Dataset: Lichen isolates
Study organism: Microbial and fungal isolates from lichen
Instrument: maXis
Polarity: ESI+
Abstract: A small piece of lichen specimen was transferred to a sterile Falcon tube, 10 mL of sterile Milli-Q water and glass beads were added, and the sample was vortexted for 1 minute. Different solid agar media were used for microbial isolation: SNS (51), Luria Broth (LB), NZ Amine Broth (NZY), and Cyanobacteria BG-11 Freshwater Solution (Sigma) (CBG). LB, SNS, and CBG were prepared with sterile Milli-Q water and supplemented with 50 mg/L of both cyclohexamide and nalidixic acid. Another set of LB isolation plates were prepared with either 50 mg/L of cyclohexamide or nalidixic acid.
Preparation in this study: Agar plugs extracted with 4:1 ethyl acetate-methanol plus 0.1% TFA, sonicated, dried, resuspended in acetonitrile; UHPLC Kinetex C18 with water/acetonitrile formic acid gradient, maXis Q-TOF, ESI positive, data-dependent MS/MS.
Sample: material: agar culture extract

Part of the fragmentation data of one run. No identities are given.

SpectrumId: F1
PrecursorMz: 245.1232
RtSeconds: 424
mz_values: [97.9124, 120.0805, 129.0992, 153.0665, 154.0723, 185.0972, 213.1523, 217.1349, 227.9384, 231.0591]
intensity_values: [17, 100, 17, 26, 35, 18, 17, 45, 17, 16]

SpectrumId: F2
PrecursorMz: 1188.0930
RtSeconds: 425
mz_values: [135.0044, 226.9088, 239.2540, 249.1506, 267.1100, 416.2000, 792.5740, 943.9830, 944.9790, 945.9901]
intensity_values: [7, 8, 10, 8, 100, 7, 7, 58, 25, 7]

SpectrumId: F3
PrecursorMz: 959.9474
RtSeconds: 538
mz_values: [179.0731, 205.0905, 344.1664, 413.2086, 465.2316, 782.3416, 814.7654, 836.6702, 847.7606, 855.6313]
intensity_values: [98, 94, 100, 85, 98, 79, 85, 85, 85, 94]

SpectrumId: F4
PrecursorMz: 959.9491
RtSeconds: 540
mz_values: [152.0609, 307.1356, 410.1393, 442.1158, 560.0082, 706.7288, 709.9124, 750.0035, 909.4502, 959.9618]
intensity_values: [8, 10, 7, 7, 7, 11, 10, 7, 11, 100]

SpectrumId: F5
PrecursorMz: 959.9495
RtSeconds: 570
mz_values: [183.0693, 226.9599, 571.7889, 588.7371, 638.3536, 663.9094, 668.3324, 752.3774, 808.7493, 874.5819]
intensity_values: [84, 100, 78, 80, 78, 90, 84, 84, 86, 100]

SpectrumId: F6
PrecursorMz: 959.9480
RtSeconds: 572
mz_values: [130.0101, 135.0439, 267.1526, 355.1758, 371.1856, 391.2324, 471.9578, 518.8054, 678.2382, 845.8213]
intensity_values: [77, 100, 81, 82, 84, 77, 79, 77, 91, 82]

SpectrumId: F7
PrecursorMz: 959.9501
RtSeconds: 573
mz_values: [431.1284, 564.1802, 583.7300, 736.7253, 839.6904, 851.8751, 854.5262, 889.8758, 906.4344, 957.9706]
intensity_values: [73, 71, 69, 69, 69, 75, 85, 73, 69, 100]

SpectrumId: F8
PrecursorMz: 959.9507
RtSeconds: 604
mz_values: [202.9611, 561.3610, 674.3968, 765.7294, 773.8140, 848.5317, 849.5466, 856.5983, 958.3809, 959.9612]
intensity_values: [8, 11, 8, 8, 8, 7, 7, 7, 9, 100]

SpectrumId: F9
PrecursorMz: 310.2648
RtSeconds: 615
mz_values: [105.8813, 144.0478, 193.9859, 241.9121, 246.8687, 263.1691, 283.0229, 290.6986, 308.2145]
intensity_values: [80, 61, 59, 57, 75, 75, 77, 100, 69]

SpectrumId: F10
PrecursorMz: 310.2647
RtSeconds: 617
mz_values: [183.0639, 234.9146, 247.0879, 268.8633]
intensity_values: [100, 87, 74, 74]

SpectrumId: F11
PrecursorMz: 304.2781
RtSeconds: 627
mz_values: [113.0587, 122.0803, 134.8357, 147.1170, 194.8741, 246.9063, 261.8921, 262.8629, 281.9090, 302.1264]
intensity_values: [63, 70, 62, 70, 100, 69, 87, 75, 84, 68]

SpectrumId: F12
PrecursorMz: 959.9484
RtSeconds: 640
mz_values: [158.9633, 248.1370, 452.8103, 591.0624, 750.1624, 776.8072, 779.5001, 865.1776, 906.6622, 958.3630]
intensity_values: [69, 65, 91, 65, 100, 74, 84, 69, 72, 95]

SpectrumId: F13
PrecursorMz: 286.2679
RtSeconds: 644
mz_values: [141.9556, 145.1190, 183.0714, 189.0850, 215.0044, 219.0843, 260.1203, 268.2622, 269.2648, 286.2719]
intensity_values: [27, 20, 17, 8, 8, 12, 8, 100, 21, 62]

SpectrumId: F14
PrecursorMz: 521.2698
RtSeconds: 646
mz_values: [51.9687, 164.0447, 189.0847, 190.0882, 202.1565, 287.1158, 355.1812, 356.1846, 357.1884, 521.2767]
intensity_values: [5, 5, 100, 18, 6, 5, 62, 18, 5, 66]

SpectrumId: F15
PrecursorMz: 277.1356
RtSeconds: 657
mz_values: [126.9665, 167.0616, 195.9126, 213.9195, 231.0078, 236.9347, 237.9402, 260.1107, 260.7339, 264.2003]
intensity_values: [27, 28, 50, 100, 27, 29, 27, 28, 34, 29]

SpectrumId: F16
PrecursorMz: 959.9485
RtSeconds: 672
mz_values: [118.9666, 147.0589, 226.9417, 351.0015, 354.2719, 513.2253, 827.9019, 868.9511, 886.2863, 918.2107]
intensity_values: [85, 77, 100, 75, 96, 79, 87, 85, 75, 83]

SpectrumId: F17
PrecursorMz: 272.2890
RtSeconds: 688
mz_values: [112.0367, 117.9290, 158.9582, 197.1646, 212.0900, 226.8907, 228.1336, 231.1135, 236.1913, 256.1580]
intensity_values: [47, 41, 100, 44, 48, 50, 44, 46, 46, 54]

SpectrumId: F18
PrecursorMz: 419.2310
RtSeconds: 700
mz_values: [108.9134, 204.1084, 252.9066, 269.8824, 277.1603, 322.2467, 353.3662, 364.8966, 380.1663, 417.1513]
intensity_values: [83, 80, 97, 73, 76, 73, 100, 73, 86, 71]

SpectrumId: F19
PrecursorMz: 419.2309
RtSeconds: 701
mz_values: [174.8843, 249.7668, 338.3094, 351.2104, 357.1024, 385.2747, 393.8900, 407.6843, 416.7361, 417.2764]
intensity_values: [80, 59, 100, 83, 80, 69, 63, 64, 60, 75]

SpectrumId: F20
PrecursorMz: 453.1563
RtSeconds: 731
mz_values: [239.1588, 292.9189, 352.3006, 407.1680, 412.1534, 416.1351, 420.7685, 435.3315, 449.1075, 451.2612]
intensity_values: [84, 98, 89, 96, 88, 88, 84, 80, 100, 79]

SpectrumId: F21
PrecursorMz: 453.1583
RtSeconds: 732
mz_values: [200.0060, 258.3129, 259.7256, 295.1134, 295.1784, 300.8650, 313.0380, 335.7809, 443.8127, 451.2190]
intensity_values: [75, 85, 72, 76, 79, 76, 68, 85, 75, 100]

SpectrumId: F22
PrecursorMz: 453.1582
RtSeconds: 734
mz_values: [119.9565, 158.0812, 227.8543, 279.0323, 329.1939, 356.9032, 357.8100, 378.1703, 389.9066, 453.1633]
intensity_values: [5, 4, 5, 4, 5, 5, 4, 5, 6, 100]

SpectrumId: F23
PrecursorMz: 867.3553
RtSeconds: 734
mz_values: [236.8495, 284.7366, 408.2031, 437.1856, 437.1974, 453.1665, 454.1684, 455.1690, 456.1747]
intensity_values: [2, 2, 2, 3, 4, 100, 26, 14, 5]

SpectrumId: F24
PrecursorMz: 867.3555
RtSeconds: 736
mz_values: [453.1667, 454.1690, 455.1664, 456.1696, 457.1767]
intensity_values: [100, 31, 14, 3, 3]

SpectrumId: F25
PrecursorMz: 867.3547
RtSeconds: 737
mz_values: [223.9862, 286.3275, 437.1950, 453.0714, 453.1656, 454.1691, 455.1680, 456.1735, 485.9266, 775.6095]
intensity_values: [2, 3, 3, 3, 100, 20, 14, 5, 3, 3]

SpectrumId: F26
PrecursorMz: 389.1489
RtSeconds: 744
mz_values: [129.0884, 235.0914, 265.8495, 276.0678, 280.9873, 303.1860, 330.8680, 377.1915, 378.1702, 387.2746]
intensity_values: [100, 20, 18, 20, 18, 18, 22, 21, 25, 21]

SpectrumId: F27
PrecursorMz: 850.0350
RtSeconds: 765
mz_values: [245.8691, 261.9598, 408.0865, 437.0437, 437.1937, 438.1960, 439.1960, 705.4125, 716.7333, 808.0057]
intensity_values: [9, 8, 7, 7, 100, 29, 16, 7, 7, 12]

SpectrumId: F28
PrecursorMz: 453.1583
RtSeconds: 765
mz_values: [239.1521, 254.9810, 303.9664, 304.2545, 324.3081, 416.9966, 421.8186, 423.9757, 428.0633, 447.7295]
intensity_values: [73, 75, 83, 75, 80, 93, 78, 73, 100, 72]

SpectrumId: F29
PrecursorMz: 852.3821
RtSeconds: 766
mz_values: [338.8994, 347.9582, 437.1913, 438.1977, 439.0665, 439.2045, 695.0947, 761.6487, 807.0974, 807.9896]
intensity_values: [5, 6, 100, 29, 6, 13, 5, 5, 5, 7]

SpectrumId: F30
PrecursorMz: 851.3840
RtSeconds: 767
mz_values: [340.9507, 431.6948, 437.1902, 438.1984, 438.2535, 439.1901, 682.1467, 712.7637, 758.7675, 807.9877]
intensity_values: [8, 8, 100, 28, 10, 14, 9, 10, 12, 14]
